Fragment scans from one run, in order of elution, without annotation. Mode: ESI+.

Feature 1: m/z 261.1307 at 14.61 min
72.0412:14 74.0613:9 84.9589:14 87.0021:7 90.9748:7 125.0197:7 125.9743:4 161.0914:12 219.1748:20 261.1299:100

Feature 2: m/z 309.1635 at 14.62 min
101.0585:54 134.1025:27 172.9310:42 175.0620:28 251.1249:25 254.2405:33 267.8591:27 269.1243:31 279.1560:33 309.1667:100

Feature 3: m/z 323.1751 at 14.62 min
84.9616:35 86.0968:100 137.0535:53 155.0300:71 208.9321:36 233.0668:39 249.1420:36 270.8323:39 293.1752:65 307.1443:34

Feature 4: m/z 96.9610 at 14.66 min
62.5945:37 80.9719:100 80.9989:7 94.7717:11

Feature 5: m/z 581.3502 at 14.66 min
133.0820:4 160.0276:9 288.9135:8 368.8827:6 447.9154:9 502.7683:5 516.7728:2 550.3604:2 567.1434:4 581.3488:100

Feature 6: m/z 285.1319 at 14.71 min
62.9794:27 62.9988:100 64.9972:35 80.9477:22 87.9553:36 110.0594:39 124.9974:35 125.0970:46 211.8988:19 285.1303:63

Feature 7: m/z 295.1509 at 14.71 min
67.0526:26 80.9462:24 90.9754:100 111.0048:61 140.0694:40 175.0295:46 191.1008:41 213.9149:24 265.1414:24 277.1317:22

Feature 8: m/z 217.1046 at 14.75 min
75.0748:6 80.9458:30 82.9433:37 94.0631:79 94.0825:11 158.0604:31 158.9493:34 159.1130:39 217.1035:100

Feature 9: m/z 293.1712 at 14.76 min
84.9585:68 109.0633:100 137.0957:59 181.0837:51 203.8665:95 221.1185:49 236.0899:85 237.1083:75 254.8397:47 293.1690:85

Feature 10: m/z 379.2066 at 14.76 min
95.0869:92 109.0613:100 225.1089:48 252.9906:100 263.1338:47 264.8888:43 269.1380:49 332.2122:64 335.2207:39 379.2023:78

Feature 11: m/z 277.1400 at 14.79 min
68.9812:51 69.0344:100 80.9471:22 81.0687:67 119.0474:53 143.1629:22 146.1016:22 176.8530:12 210.0376:15 277.1376:25

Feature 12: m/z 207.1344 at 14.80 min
80.9498:30 81.0685:56 81.0929:6 96.9374:100 96.9754:6 130.9306:70 130.9548:15 135.1178:48 184.8492:26

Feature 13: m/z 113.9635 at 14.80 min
68.0074:90 68.0481:6 72.9361:13 73.0116:9 73.0440:6 79.0521:56 86.0194:100 86.0586:7

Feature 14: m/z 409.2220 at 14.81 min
64.9752:51 107.9675:34 189.0385:38 191.0427:32 225.0718:50 310.9091:47 335.1805:47 338.0959:46 351.1741:32 409.2167:100

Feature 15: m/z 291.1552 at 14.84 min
70.0636:30 80.9461:16 84.9612:72 96.9361:53 223.1147:23 233.1160:64 234.1193:100 235.1268:43 235.1733:15 291.1536:77

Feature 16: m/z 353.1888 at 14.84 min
90.9763:100 111.0793:50 123.0394:56 152.9467:90 155.0701:40 193.1155:37 244.1299:47 305.1728:60 332.2186:40 337.1974:34

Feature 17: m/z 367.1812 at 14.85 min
80.0222:57 80.9466:100 101.0561:89 124.0501:75 125.0002:65 177.0876:88 220.0299:68 237.1075:62 287.1238:60 292.1588:64

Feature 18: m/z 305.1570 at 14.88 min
98.9582:7 121.1006:11 149.0573:10 180.8932:15 239.0709:7 242.9846:7 247.1253:14 273.1354:14 287.2767:18 305.1577:100

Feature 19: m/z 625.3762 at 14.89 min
85.9978:7 136.0600:13 155.0978:4 336.1776:11 352.8959:5 369.2163:7 407.2015:9 411.9130:15 564.7120:4 625.3777:100

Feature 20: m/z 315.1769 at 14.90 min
69.0692:94 93.0670:42 123.0415:33 162.9718:100 172.1408:49 189.1632:48 198.2175:81 204.1562:92 276.1032:83 315.1750:42

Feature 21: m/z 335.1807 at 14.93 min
82.9426:12 88.0468:13 114.9228:9 189.0402:18 207.0993:34 230.8272:31 233.0698:13 272.9276:30 279.1536:9 335.1816:100

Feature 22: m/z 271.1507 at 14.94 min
67.0551:39 85.0653:82 136.0736:56 143.0510:73 145.0299:100 155.9800:25 158.8860:40 180.8561:70 180.9005:45 207.0287:32

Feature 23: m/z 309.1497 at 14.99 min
121.0379:69 121.0997:83 129.9785:41 133.1007:53 165.0864:39 170.1147:46 174.1223:49 175.1129:54 247.1267:100 266.1918:40

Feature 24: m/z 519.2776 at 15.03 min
263.1233:32 316.8701:11 362.9147:15 399.8063:11 408.4807:13 441.1979:26 451.2307:20 469.2580:24 503.1830:12 519.2762:100

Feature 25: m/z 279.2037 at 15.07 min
137.0636:33 149.0547:45 152.0120:66 175.8611:14 181.9744:30 189.0389:13 203.9136:23 247.1278:32 249.1016:15 279.2034:100

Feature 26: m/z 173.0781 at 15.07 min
73.9429:39 88.0743:7 96.9601:100 97.0039:5 112.9874:16 141.8746:15 146.0842:27

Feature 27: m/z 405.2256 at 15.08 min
133.0633:42 155.0640:50 158.9113:42 169.0705:38 266.1421:33 286.8491:46 321.1539:51 373.1976:39 376.2121:31 405.2293:100

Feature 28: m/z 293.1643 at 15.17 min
90.9748:57 92.0607:100 135.1145:56 149.0708:84 171.1407:57 172.1143:58 203.0994:60 235.0967:42 235.1243:58 263.1195:75

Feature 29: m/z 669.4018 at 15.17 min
133.0853:12 276.1747:4 466.9152:4 534.7886:8 592.8646:4 604.1776:4 605.6037:10 622.3563:9 626.1061:5 669.4019:100

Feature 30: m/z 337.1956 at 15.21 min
123.0410:12 123.1159:23 153.1267:28 175.0289:14 214.0097:12 234.1439:18 242.2500:19 245.0860:12 246.8908:22 337.1967:100

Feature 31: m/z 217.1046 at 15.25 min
73.0638:69 82.9436:44 84.9580:56 111.0431:68 138.9798:70 139.0038:66 144.9099:85 147.0754:30 174.0302:85 217.1012:100

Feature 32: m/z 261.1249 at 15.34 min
69.0683:24 74.0585:100 82.9436:23 88.0750:35 99.9859:8 123.0788:19 171.0605:39 171.0849:10 202.9138:38 243.2480:18

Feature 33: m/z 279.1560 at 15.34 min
80.9472:39 83.0495:35 90.9753:52 101.0247:29 114.0925:99 121.0603:87 163.0741:55 171.0299:100 172.9128:40 198.9376:52

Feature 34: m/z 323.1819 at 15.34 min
74.0604:12 78.0351:16 86.0942:21 126.1256:9 129.9891:12 177.1049:15 192.8789:14 222.1187:9 277.0973:11 323.1810:100

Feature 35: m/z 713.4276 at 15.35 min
158.1153:11 226.9492:13 266.9197:10 430.9085:8 463.0416:7 618.8589:8 640.2516:7 650.6035:7 679.2997:7 713.4257:100

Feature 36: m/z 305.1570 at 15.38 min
123.0427:5 135.0773:9 184.1690:15 191.1168:6 212.0505:10 247.1313:11 249.0799:5 249.1434:15 254.9316:2 305.1571:100

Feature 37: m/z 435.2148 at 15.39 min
134.0855:100 219.0974:77 224.1232:53 243.1228:46 265.1092:78 276.1278:56 293.1744:70 380.1671:41 389.2334:38 405.8019:37

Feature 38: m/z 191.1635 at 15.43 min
83.0839:93 84.9605:64 84.9860:8 94.0635:100 108.0873:76 122.9651:29 125.0922:64 148.8224:6 157.0976:39

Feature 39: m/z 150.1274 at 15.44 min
63.9293:36 66.0193:72 68.9824:100 69.0158:6 69.9873:14 82.9412:18 106.0640:13 134.0941:16 135.1029:22 137.0466:15

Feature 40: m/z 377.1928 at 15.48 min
88.0448:17 89.0591:37 112.8956:20 120.0794:38 178.0774:19 207.1353:15 233.0775:16 245.1455:15 249.1083:16 377.1918:100

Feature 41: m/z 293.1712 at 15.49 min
74.0595:100 80.9462:44 145.0151:43 172.8653:41 205.1524:46 220.1365:50 221.1129:61 261.1471:46 276.1657:35 284.0446:64

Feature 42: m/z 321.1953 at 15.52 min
82.9428:47 136.0604:45 158.0658:76 189.0406:40 193.0884:83 193.0999:83 208.9261:55 270.9756:100 274.7816:77 291.7400:31

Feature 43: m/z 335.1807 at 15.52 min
80.9464:98 84.9592:46 200.8894:48 203.1033:53 205.0766:22 234.1839:41 272.8747:36 277.1894:31 285.1049:88 304.1491:100

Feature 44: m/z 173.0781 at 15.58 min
72.9362:83 73.9452:31 86.9515:45 88.0120:70 96.9696:32 100.9316:36 105.0705:52 121.9667:46 133.9329:34 146.0843:100

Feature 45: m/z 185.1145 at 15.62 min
70.0651:29 74.0974:24 79.0524:41 84.9596:53 96.9587:13 97.9947:14 99.9685:38 100.9559:44 119.0040:42 130.1574:100

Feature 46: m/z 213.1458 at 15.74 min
74.0945:5 77.0383:100 78.0410:7 79.9800:7 140.9998:24 142.0035:5

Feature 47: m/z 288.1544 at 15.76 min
63.9268:41 70.0638:31 90.9785:100 123.1160:41 186.2214:38 202.1789:32 214.9103:42 242.9331:52 270.2771:67 288.1507:40

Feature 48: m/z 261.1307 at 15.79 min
74.0590:35 80.9463:11 109.0484:6 159.0249:2 202.1475:3 232.8676:2 233.0931:2 243.2487:3 256.8687:4 261.1304:100

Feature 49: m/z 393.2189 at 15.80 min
115.0357:28 119.0854:26 121.0638:64 242.9200:51 265.1886:30 279.1307:46 305.1316:25 305.1679:34 363.2121:49 393.2198:100

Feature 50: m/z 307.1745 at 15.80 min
79.0523:100 80.9466:43 90.9771:96 97.9690:41 121.0977:39 123.0389:70 167.0656:69 183.1735:72 192.1008:42 193.0801:44

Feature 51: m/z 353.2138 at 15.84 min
80.9457:27 111.0045:30 159.0770:27 200.9648:67 235.1279:40 321.1977:100 322.2087:26 323.2102:27 324.2680:34 336.2483:32

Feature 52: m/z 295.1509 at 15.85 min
80.9472:90 96.0420:100 103.0757:77 139.0386:66 140.9180:76 192.9451:59 195.9040:70 224.1394:61 237.1056:100 237.1685:54

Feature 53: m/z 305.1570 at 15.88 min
106.0849:5 180.1089:13 236.8285:5 237.0390:22 247.0616:6 265.1718:16 273.3032:3 287.2741:11 288.1565:3 305.1561:100

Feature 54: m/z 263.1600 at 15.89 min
84.0796:100 85.9973:76 90.9780:71 113.0948:48 120.0803:39 125.0932:46 143.0293:95 165.1128:49 205.0925:37 224.8811:86

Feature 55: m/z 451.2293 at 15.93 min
125.0984:4 133.0849:4 221.0757:3 299.0094:4 319.1092:3 351.2267:3 395.1615:6 398.1461:3 408.2254:4 451.2286:100

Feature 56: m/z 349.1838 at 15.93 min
68.9937:11 88.9697:11 123.0388:7 124.9092:9 175.0738:10 179.0322:12 201.1250:8 210.1250:8 219.0957:7 349.1837:100

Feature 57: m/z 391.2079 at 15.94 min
101.0194:58 121.0645:48 135.0014:48 135.0404:47 277.1393:53 315.1590:57 335.0371:50 335.1406:48 361.1923:42 391.2089:100

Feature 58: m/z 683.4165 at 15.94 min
252.9663:6 288.9150:6 346.1341:16 424.8136:7 427.1214:6 510.1598:11 528.7626:8 640.1365:8 651.5065:5 683.4178:100

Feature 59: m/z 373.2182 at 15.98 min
84.9599:13 89.0600:12 129.9850:15 136.9204:22 254.0328:17 275.1197:18 302.1769:19 310.1150:35 332.1828:14 373.2192:100

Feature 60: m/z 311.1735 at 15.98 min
69.0686:100 71.0487:57 90.9766:51 94.0726:56 121.0988:55 157.0996:45 166.8627:77 209.1162:58 255.0887:47 294.2392:49

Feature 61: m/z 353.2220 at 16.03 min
90.9754:56 151.0013:27 193.1167:43 213.1174:29 219.0955:34 241.1435:26 249.9621:27 321.1635:53 321.2023:100 353.2257:68

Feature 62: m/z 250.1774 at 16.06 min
64.9770:92 81.0709:86 131.0850:35 135.1143:21 136.0589:100 138.9008:34 163.1083:32 174.1326:81 175.1089:36 191.1277:31

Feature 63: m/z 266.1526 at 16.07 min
97.0888:12 99.0428:73 150.0000:45 183.8297:30 190.0129:13 209.1160:88 237.1555:30 249.8248:12 250.1741:100 251.1609:37

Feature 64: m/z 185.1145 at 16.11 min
74.0956:37 84.9595:55 98.9618:69 99.9598:25 101.9641:40 104.9281:32 109.0628:35 111.0452:34 130.1578:100 168.0603:8

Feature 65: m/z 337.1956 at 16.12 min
80.9463:100 85.0286:87 112.9984:57 142.9407:64 147.9252:58 221.1093:49 265.1418:94 305.1718:73 305.1936:68 337.1939:70

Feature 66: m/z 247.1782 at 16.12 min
62.9823:61 67.8799:12 73.0870:100 105.0312:30 117.0674:13 136.9201:65 143.0200:34 241.1588:15

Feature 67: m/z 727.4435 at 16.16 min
430.8549:12 441.8888:10 447.4117:14 466.0420:10 483.2632:9 593.8443:13 613.0571:22 629.7436:10 708.9592:9 727.4446:100

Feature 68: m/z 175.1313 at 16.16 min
92.9040:20 95.0834:12 118.9178:18 121.0293:31 121.0481:7 145.0738:30 145.9757:6 146.0833:100 147.0869:20

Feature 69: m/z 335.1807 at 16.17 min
146.9334:25 165.0926:42 181.9129:32 206.8829:35 218.0663:37 219.8827:47 250.1606:19 283.8780:42 319.2258:34 335.1846:100

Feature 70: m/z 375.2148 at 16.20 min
88.0212:88 89.0583:36 97.0622:44 123.0415:100 188.9171:21 208.1015:37 241.0402:21 249.1437:13 301.1396:20 341.1711:36

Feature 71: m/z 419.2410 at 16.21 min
90.9760:29 217.0743:19 250.1752:16 251.0838:31 279.1537:19 321.1635:20 346.2059:25 351.1773:38 403.2119:23 419.2412:100

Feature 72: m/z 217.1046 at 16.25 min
62.9817:26 72.0443:42 76.9267:10 82.9405:30 121.9522:5 129.0213:53 156.1003:22 162.0815:42 174.1290:58 217.1020:100

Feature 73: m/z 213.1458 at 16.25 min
77.0962:14 77.1081:5 84.9595:65 86.1025:11 103.9546:49 103.9631:23 132.9002:100 132.9272:11 169.0643:13 170.1159:74

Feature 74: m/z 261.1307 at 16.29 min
74.0577:8 74.0863:1 84.0869:3 84.9585:12 85.0116:1 125.1137:6 146.0789:9 167.9941:8 168.0526:1 261.1295:100

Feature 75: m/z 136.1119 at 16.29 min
67.0529:56 107.0730:31 109.0748:74 109.1037:8 121.0377:100 121.0889:43 121.1391:15 122.0895:76 122.1368:5 136.1097:70

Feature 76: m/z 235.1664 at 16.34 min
71.0102:5 81.9179:33 84.9582:100 137.0614:61 137.1083:5 189.0391:62 189.1072:6 209.0465:51

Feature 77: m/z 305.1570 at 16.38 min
84.9594:10 99.0424:5 101.0570:4 109.0262:13 121.0277:3 129.0648:10 189.0223:4 272.9958:5 275.1643:3 305.1587:100

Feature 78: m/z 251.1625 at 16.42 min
135.0811:41 156.1370:36 159.1119:67 195.1379:100 195.1866:7 205.8788:30 205.9084:5 207.1381:85 239.0937:7 251.1640:51

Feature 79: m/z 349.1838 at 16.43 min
82.9452:27 119.0835:8 123.1134:18 136.0628:12 140.1034:12 289.1760:15 294.2012:12 303.2651:13 320.1794:12 349.1829:100

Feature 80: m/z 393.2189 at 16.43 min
93.0308:26 135.0010:10 175.1111:10 179.1008:20 327.1743:29 349.2295:16 353.2346:9 361.1890:23 379.2041:10 393.2198:100

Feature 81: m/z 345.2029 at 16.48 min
80.9507:100 122.0828:62 130.0879:52 171.9149:27 182.8601:63 206.0864:32 260.2599:25 273.1402:48 276.2313:57 285.1049:25

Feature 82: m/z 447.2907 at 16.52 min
81.0701:5 89.0582:6 110.0298:10 275.0875:8 283.0066:5 382.0344:7 393.2062:8 395.1657:5 408.7994:5 447.2913:100

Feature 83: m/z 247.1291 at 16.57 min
74.0803:12 89.0557:65 89.0799:7 159.1153:100 159.1283:49 164.9224:86 217.1197:76 217.1917:4 230.1535:85 230.1780:29

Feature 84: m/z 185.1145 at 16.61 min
60.9364:62 72.0796:37 74.0950:88 84.9612:100 86.9770:44 93.0684:70 98.9599:65 128.1414:49 130.1587:100 131.1610:43

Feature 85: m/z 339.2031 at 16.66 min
80.9474:81 119.0439:87 123.0418:100 136.0585:91 179.0660:61 180.8571:56 196.1378:57 242.2410:77 265.1404:75 321.1996:90

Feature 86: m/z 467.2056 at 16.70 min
98.0359:8 123.0408:11 169.0435:15 205.0786:12 263.9725:7 266.1420:14 295.1933:9 319.1141:25 449.2398:8 467.2046:100

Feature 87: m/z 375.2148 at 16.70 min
90.9754:26 98.0975:44 189.0851:31 234.9025:20 239.0279:18 244.0966:31 245.0701:28 270.2762:25 329.1714:29 375.2149:100

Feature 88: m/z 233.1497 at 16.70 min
67.0523:58 100.9891:89 145.0989:85 145.1363:9 145.8961:100 162.1270:62

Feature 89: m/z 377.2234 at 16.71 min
89.0614:27 90.9749:39 191.0514:42 235.1294:100 238.0464:29 248.0929:50 317.1718:32 361.2286:34 363.3047:37 377.2272:53

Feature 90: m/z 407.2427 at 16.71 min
64.9776:38 80.9464:50 90.9753:58 127.0730:42 129.0503:47 235.1275:56 278.8916:38 375.2110:40 377.2260:100 407.2383:87

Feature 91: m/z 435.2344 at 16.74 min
128.0437:9 183.0980:11 214.0839:13 230.0845:9 273.1076:9 300.9652:11 375.2194:10 389.9754:9 418.1487:12 435.2380:100

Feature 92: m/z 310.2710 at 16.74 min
98.0966:39 146.9109:19 169.0433:10 203.0640:26 220.0708:19 246.1556:20 265.8590:11 266.2184:22 277.7006:12 310.2689:100

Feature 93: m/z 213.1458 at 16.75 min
67.9646:50 79.0563:100 79.0803:9 79.9454:91 121.0752:40 123.0779:48 127.0752:59 198.1843:72 199.0643:40 213.1464:68

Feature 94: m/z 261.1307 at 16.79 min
163.9172:3 165.8855:2 178.9834:7 216.8585:1 227.2543:18 261.1298:100

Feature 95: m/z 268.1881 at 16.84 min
69.0321:16 72.0449:100 80.9456:11 84.9573:12 99.0431:15 137.0949:18 169.9983:14 239.1586:24 250.9060:14 268.1882:26

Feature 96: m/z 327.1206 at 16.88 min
85.0988:82 96.0166:94 105.0666:70 141.1285:100 175.9876:73 245.1513:72 252.1208:87 254.8656:91 281.0848:83 311.8555:98

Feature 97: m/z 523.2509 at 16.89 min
82.9446:10 133.0833:7 157.9224:7 320.8620:7 359.6808:11 390.2705:7 456.2307:10 466.2740:11 507.1569:7 523.2495:100

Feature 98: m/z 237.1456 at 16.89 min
67.0527:82 85.0604:46 93.0705:100 159.0469:67

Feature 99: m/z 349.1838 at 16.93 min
66.0065:24 80.9490:5 90.9736:8 203.1009:5 207.1016:8 270.8763:8 287.1543:7 305.8056:6 319.1502:5 349.1855:100

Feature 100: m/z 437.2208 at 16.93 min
134.1031:8 169.0466:12 200.0657:11 337.1288:27 352.1482:100 353.1527:29 373.1570:11 381.1524:76 382.1561:27 437.2188:16

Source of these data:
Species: Homo sapiens
Acquired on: 6540 Q-TOF LC/MS
Study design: Human MAIT cells from healthy donors were stimulated for 16 h with cytokines (IL-12/IL-18), anti-CD3/CD28 antibodies or both, and compared with unstimulated cells. The study asks how TCR-dependent and TCR-independent stimulation change the intracellular metabolome.
Sample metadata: treatment: anti-CD3/CD28 antibodies; material: MAIT cells (CD161+ TCR Va7.2+), intracellular extract; time: 16 h
Data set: Metabolomics Workbench ST001653 - GNPS Mucosal-Associated-Invariant-T (MAIT) cells stimulated with IL-12/IL-12, anti-CD3/CD28 or both for 16 hours
Keywords: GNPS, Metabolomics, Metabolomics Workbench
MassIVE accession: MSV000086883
